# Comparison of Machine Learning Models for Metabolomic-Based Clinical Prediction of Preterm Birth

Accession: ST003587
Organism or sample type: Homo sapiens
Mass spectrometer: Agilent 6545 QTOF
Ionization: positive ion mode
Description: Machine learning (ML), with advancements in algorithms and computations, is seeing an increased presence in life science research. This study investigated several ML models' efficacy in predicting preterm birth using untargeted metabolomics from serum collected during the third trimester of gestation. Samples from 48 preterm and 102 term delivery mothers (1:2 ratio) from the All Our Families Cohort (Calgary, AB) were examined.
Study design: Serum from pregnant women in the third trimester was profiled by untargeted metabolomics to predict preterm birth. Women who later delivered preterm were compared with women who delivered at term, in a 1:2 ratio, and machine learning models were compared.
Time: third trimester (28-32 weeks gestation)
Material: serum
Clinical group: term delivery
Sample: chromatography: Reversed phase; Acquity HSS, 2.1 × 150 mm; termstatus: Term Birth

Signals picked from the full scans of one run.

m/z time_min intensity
327.008 8.65 4.4e2
252.123 8.65 2.8e2
352.983 8.66 4.2e2
350.986 8.67 1.1e3
159.964 8.67 3.2e2
329.005 8.68 4.7e2
98.984 8.68 3.9e2
239.126 8.68 3.5e2
110.008 8.68 3.0e2
92.503 8.69 3.2e2
373.256 8.69 2.9e2
100.957 8.69 2.8e2
333.202 8.71 2.2e2
361.258 8.71 5.7e2
258.279 8.71 5.0e2
343.247 8.72 5.0e2
156.966 8.72 4.2e2
311.146 8.73 3.2e2
304.299 8.74 7.5e2
363.177 8.74 4.0e2
235.166 8.74 5.2e2
425.259 8.74 2.5e2
309.160 8.77 8.5e2
622.420 8.79 3.6e2
237.146 8.79 6.7e2
329.229 8.79 4.9e2
88.510 8.79 3.6e2
367.171 8.79 3.1e2
426.299 8.80 5.6e2
351.177 8.80 2.4e2
386.253 8.80 4.4e2
398.240 8.81 9.2e2
295.153 8.81 4.4e2
351.216 8.81 3.2e2
381.234 8.81 3.1e2
621.417 8.82 8.5e2
143.959 8.82 3.9e2
163.586 8.83 5.2e2
357.203 8.83 3.4e2
331.142 8.83 3.1e2
319.187 8.84 3.7e2
88.933 8.85 3.4e2
160.563 8.85 3.2e2
92.503 8.85 3.5e2
404.217 8.86 3.1e2
186.981 8.86 2.9e2
339.213 8.86 3.6e2
87.925 8.86 3.2e2
282.278 8.87 3.3e2
695.453 8.88 3.4e2
214.918 8.88 2.6e2
367.171 8.89 2.7e2
100.957 8.89 3.2e2
156.966 8.89 2.9e2
651.427 8.90 4.9e2
159.964 8.90 2.9e2
64.016 8.90 2.8e2
167.013 8.92 4.2e2
251.198 8.92 5.8e2
247.167 8.93 7.7e2
323.146 8.93 4.7e2
100.076 8.93 3.1e2
607.401 8.94 6.1e2
325.162 8.94 2.9e2
186.981 8.94 2.6e2
278.209 8.94 9.9e2
271.086 8.94 4.4e2
311.146 8.94 3.6e2
157.083 8.95 1.1e3
299.081 8.95 8.8e2
281.209 8.95 4.0e2
197.085 8.95 2.9e2
238.111 8.95 3.5e2
351.177 8.95 3.0e2
110.009 8.95 2.8e2
341.156 8.96 3.9e2
241.177 8.96 8.7e2
425.213 8.97 7.4e2
235.166 8.97 2.8e2
209.190 8.97 4.7e2
200.095 8.98 6.4e2
88.932 8.99 3.0e2
186.981 8.99 2.4e2
330.336 8.99 4.6e2
380.255 8.99 3.5e2
119.086 9.00 8.5e2
494.252 9.00 7.9e2
851.396 9.00 6.2e2
135.081 9.00 4.6e2
227.083 9.00 3.9e2
282.278 9.00 2.3e2
92.503 9.01 3.7e2
281.138 9.01 3.1e2
285.203 9.01 2.9e2
295.189 9.02 7.2e2
450.289 9.02 4.1e2
286.310 9.02 3.0e2
187.586 9.03 4.2e2
253.631 9.03 3.3e2
468.307 9.03 8.2e2
90.008 9.03 4.8e2
110.009 9.03 2.8e2
323.160 9.04 5.0e2
159.964 9.04 2.6e2
563.375 9.05 7.7e2
167.013 9.05 3.7e2
490.289 9.05 3.2e2
186.981 9.06 3.8e2
498.307 9.06 2.4e2
239.162 9.06 2.5e2
100.956 9.07 3.5e2
290.209 9.07 3.3e2
126.966 9.07 2.4e2
88.932 9.08 2.7e2
943.989 9.10 2.9e2
451.803 9.11 3.6e2
476.294 9.11 3.2e2
519.349 9.11 7.7e2
296.294 9.11 3.3e2
190.159 9.12 6.3e2
383.166 9.12 2.8e2
276.195 9.13 9.2e2
307.224 9.14 3.3e2
159.964 9.14 2.4e2
90.008 9.15 3.7e2
214.918 9.16 2.9e2
425.213 9.17 4.3e2
518.322 9.18 5.5e2
429.790 9.18 3.3e2
432.770 9.18 3.2e2
454.282 9.19 4.0e2
432.268 9.20 5.6e2
235.166 9.20 3.7e2
495.189 9.21 3.7e2
410.255 9.21 5.1e2
475.323 9.22 9.2e2
242.117 9.22 4.9e2
542.323 9.22 4.4e2
445.278 9.23 4.0e2
87.925 9.23 3.6e2
407.778 9.25 3.2e2
282.278 9.26 2.9e2
247.166 9.27 2.9e2
439.229 9.27 4.9e2
244.227 9.28 4.1e2
186.981 9.28 3.5e2
410.757 9.29 2.5e2
305.208 9.29 6.1e2
295.189 9.30 4.0e2
235.166 9.30 3.4e2
367.171 9.30 2.7e2
279.098 9.31 8.6e2
388.243 9.31 5.0e2
100.076 9.32 3.7e2
156.966 9.32 3.3e2
310.310 9.32 2.7e2
679.458 9.32 5.6e2
325.198 9.32 4.4e2
464.304 9.32 4.2e2
337.188 9.32 2.5e2
70.494 9.33 2.5e2
172.977 9.33 6.2e2
549.341 9.33 3.2e2
90.008 9.33 2.9e2
92.503 9.34 4.0e2
753.494 9.35 3.0e2
383.166 9.36 7.8e2
516.305 9.36 5.4e2
431.297 9.36 5.3e2
186.981 9.36 3.6e2
266.639 9.37 5.4e2
709.469 9.37 5.3e2
365.172 9.37 1.1e3
415.210 9.38 2.6e2
438.196 9.39 5.1e2
100.956 9.39 3.7e2
311.154 9.39 3.2e2
277.177 9.39 3.7e2
87.925 9.39 2.5e2
527.329 9.40 4.0e2
231.159 9.40 3.3e2
170.096 9.40 3.1e2
310.310 9.41 3.5e2
167.013 9.42 3.2e2
311.149 9.42 2.9e2
274.180 9.42 7.6e2
524.851 9.42 3.1e2
367.171 9.43 4.1e2
360.148 9.43 2.8e2
161.096 9.44 1.2e3
401.174 9.44 7.3e2
259.168 9.44 5.3e2
366.165 9.44 5.2e2
217.159 9.44 4.3e2
178.089 9.44 4.3e2
227.101 9.44 4.2e2
220.133 9.44 3.8e2
111.020 9.44 3.2e2
336.195 9.44 3.1e2
228.101 9.44 3.1e2
665.443 9.44 6.6e2
332.330 9.45 5.9e2
298.177 9.45 5.7e2
505.315 9.46 5.4e2
101.071 9.46 2.9e2
485.146 9.47 3.3e2
414.326 9.47 3.2e2
282.278 9.47 2.6e2
305.208 9.48 5.8e2
194.118 9.48 3.6e2
502.838 9.48 3.5e2
90.976 9.48 3.6e2
336.164 9.48 3.1e2
372.347 9.49 4.3e2
483.804 9.49 3.6e2
100.076 9.49 3.4e2
249.182 9.50 1.1e3
247.166 9.50 3.6e2
319.224 9.50 3.3e2
943.988 9.51 2.5e2
348.130 9.52 7.3e2
368.114 9.52 7.1e2
359.218 9.52 4.1e2
370.112 9.52 4.7e2
480.825 9.52 4.7e2
341.208 9.53 5.9e2
279.156 9.53 3.7e2
483.303 9.53 6.9e2
131.929 9.54 2.5e2
616.460 9.54 2.9e2
194.117 9.54 2.7e2
482.323 9.56 4.6e2
209.154 9.56 3.9e2
200.201 9.57 6.2e2
621.417 9.58 7.6e2
383.167 9.59 6.1e2
459.313 9.59 2.8e2
566.320 9.59 3.5e2
100.076 9.59 3.1e2
544.338 9.60 9.8e2
414.326 9.61 2.7e2
461.290 9.61 8.4e2
458.812 9.61 5.8e2
101.071 9.61 3.3e2
139.987 9.63 2.6e2
247.167 9.64 3.9e2
92.006 9.64 2.9e2
313.096 9.64 4.0e2
182.985 9.64 2.8e2
284.331 9.65 8.2e2
500.273 9.65 5.6e2
453.245 9.65 4.6e2
436.799 9.65 5.9e2
526.295 9.65 4.7e2
367.172 9.65 3.8e2
291.232 9.66 5.7e2
258.624 9.66 4.6e2
179.107 9.66 4.6e2
439.777 9.66 4.0e2
600.376 9.66 2.9e2
439.276 9.68 1.0e3
525.302 9.68 8.1e2
502.291 9.68 9.5e2
577.391 9.68 8.7e2
90.976 9.68 2.8e2
138.980 9.69 2.8e2
358.367 9.69 3.9e2
414.786 9.70 5.1e2
140.952 9.70 3.5e2
200.201 9.71 7.0e2
287.130 9.72 7.8e2
288.633 9.73 1.1e3
568.337 9.73 9.3e2
250.178 9.73 7.5e2
604.291 9.73 7.0e2
619.255 9.73 5.2e2
578.364 9.73 4.0e2
590.320 9.73 3.9e2
610.307 9.73 6.1e2
289.631 9.73 5.0e2
642.245 9.73 2.8e2
139.987 9.73 2.4e2
287.632 9.74 8.6e2
539.312 9.74 7.6e2
453.245 9.74 7.2e2
299.218 9.74 6.5e2
627.297 9.74 3.7e2
414.326 9.74 2.9e2
347.161 9.74 1.2e3
417.263 9.74 7.5e2
385.378 9.75 2.8e2
100.956 9.76 3.6e2
319.224 9.77 4.2e2
236.222 9.77 4.5e2
291.193 9.77 4.5e2
219.196 9.78 7.6e2
111.020 9.78 3.5e2
533.364 9.79 6.8e2
314.341 9.80 4.7e2
377.171 9.80 3.6e2
307.166 9.80 3.6e2
112.955 9.80 3.1e2
556.349 9.81 4.7e2
454.291 9.81 3.1e2
311.145 9.81 3.1e2
553.872 9.82 3.9e2
395.250 9.83 7.1e2
556.851 9.83 3.1e2
348.165 9.83 2.6e2
101.071 9.84 2.6e2
279.195 9.84 4.5e2
767.511 9.85 4.2e2
737.500 9.85 3.5e2
90.976 9.85 3.1e2
263.198 9.85 2.9e2
92.006 9.87 3.5e2
112.956 9.87 2.9e2
531.859 9.87 4.4e2
101.071 9.87 3.1e2
534.337 9.90 5.4e2
532.360 9.90 2.7e2
99.969 9.92 3.6e2
107.966 9.93 5.0e2
512.825 9.93 4.6e2
510.347 9.94 3.3e2
315.195 9.95 4.9e2
249.184 9.96 8.4e2
512.323 9.96 8.2e2
723.484 9.96 6.4e2
489.338 9.96 4.9e2
218.105 9.96 3.4e2
305.208 9.96 2.8e2
206.101 9.96 1.2e3
274.180 9.96 5.6e2
203.106 9.96 4.1e2
195.095 9.96 3.6e2
421.746 9.96 3.1e2
369.384 9.96 2.8e2
718.529 9.96 2.4e2
332.221 9.97 8.0e2
509.846 9.97 5.7e2
253.143 9.97 4.0e2
639.385 9.97 2.9e2
449.148 9.97 1.0e3
165.054 9.97 4.8e2
408.121 9.97 4.0e2
165.076 9.97 3.4e2
194.594 9.98 1.1e3
328.179 9.98 5.4e2
100.076 9.98 4.3e2
221.116 9.98 4.0e2
319.223 9.98 3.1e2
546.354 9.98 2.9e2
370.257 9.99 3.6e2
488.333 9.99 3.3e2
139.987 10.00 2.7e2
224.164 10.00 3.2e2
414.327 10.01 2.8e2
64.016 10.01 2.4e2
138.979 10.02 2.9e2
269.208 10.02 4.0e2
90.976 10.02 2.6e2
476.274 10.03 9.0e2
382.403 10.03 3.6e2
91.008 10.03 7.8e2
487.833 10.03 7.7e2
539.317 10.03 2.9e2
247.166 10.03 2.8e2
490.311 10.04 9.0e2
305.209 10.04 3.0e2
246.623 10.05 5.4e2
101.071 10.05 3.2e2
261.182 10.05 3.1e2
279.156 10.06 3.3e2
327.192 10.06 3.3e2
467.260 10.06 4.3e2
139.987 10.07 2.8e2
429.143 10.07 6.7e2
679.458 10.08 7.5e2
465.820 10.08 6.3e2
607.383 10.10 3.6e2
201.977 10.10 2.5e2
468.297 10.10 8.6e2
138.980 10.10 3.2e2
90.976 10.11 2.9e2
349.059 10.12 4.7e2
276.633 10.13 3.6e2
586.308 10.13 5.5e2
603.297 10.13 3.9e2
297.147 10.14 9.1e2
580.291 10.14 6.8e2
515.312 10.14 6.6e2
295.643 10.14 5.2e2
576.279 10.14 3.2e2
160.957 10.14 2.8e2
140.068 10.14 1.0e3
98.984 10.14 5.0e2
292.655 10.14 4.5e2
595.256 10.14 4.0e2
298.144 10.14 3.8e2
